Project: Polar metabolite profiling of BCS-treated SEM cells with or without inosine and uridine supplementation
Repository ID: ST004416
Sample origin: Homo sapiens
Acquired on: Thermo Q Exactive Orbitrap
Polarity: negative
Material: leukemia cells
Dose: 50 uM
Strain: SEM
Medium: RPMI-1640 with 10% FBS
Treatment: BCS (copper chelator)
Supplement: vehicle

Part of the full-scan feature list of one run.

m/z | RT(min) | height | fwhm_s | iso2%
415.052 | 14.32 | 2.0e4 | 17 | -
169.099 | 14.32 | 1.9e4 | 14 | -
80.965 | 14.34 | 6.3e5 | 10 | -
609.097 | 14.34 | 2.3e4 | 16 | -
197.979 | 14.37 | 3.3e4 | 10 | -
442.018 | 14.39 | 2.0e4 | 11 | -
373.042 | 14.41 | 1.6e5 | 17 | -
507.063 | 14.41 | 7.8e4 | 40 | -
389.985 | 14.41 | 4.3e4 | 70 | -
204.031 | 14.41 | 2.0e4 | 19 | -
128.037 | 14.43 | 8.6e5 | 12 | -
145.016 | 14.43 | 5.9e5 | 24 | -
80.965 | 14.45 | 5.8e5 | 11 | -
99.009 | 14.45 | 5.1e5 | 56 | -
167.995 | 14.45 | 3.2e4 | 75 | -
235.171 | 14.45 | 2.7e4 | 49 | -
343.031 | 14.45 | 2.1e4 | 19 | -
253.002 | 14.47 | 3.7e4 | 104 | -
153.993 | 14.47 | 2.4e4 | 13 | -
508.066 | 14.47 | 2.2e4 | 8 | -
178.052 | 14.47 | 2.2e4 | 18 | -
250.145 | 14.47 | 2.0e4 | 16 | -
185.970 | 14.47 | 1.9e4 | 13 | -
395.047 | 14.49 | 2.5e4 | 13 | -
315.001 | 14.49 | 2.3e4 | 15 | -
89.024 | 14.51 | 4.7e5 | 24 | -
272.883 | 14.51 | 2.7e5 | 67 | -
196.904 | 14.51 | 5.5e4 | 58 | -
313.020 | 14.51 | 3.9e4 | 15 | -
330.980 | 14.51 | 3.3e4 | 30 | -
274.881 | 14.51 | 2.9e4 | 42 | -
269.212 | 14.51 | 2.2e4 | 39 | -
201.041 | 14.51 | 2.0e4 | 11 | -
144.977 | 14.51 | 2.0e4 | 13 | -
297.917 | 14.51 | 1.9e4 | 10 | -
258.008 | 14.51 | 1.8e4 | 21 | -
194.907 | 14.53 | 1.0e6 | 164 | -
356.026 | 14.53 | 4.9e4 | 17 | -
130.089 | 14.53 | 3.3e4 | 19 | -
442.962 | 14.53 | 2.9e4 | 34 | -
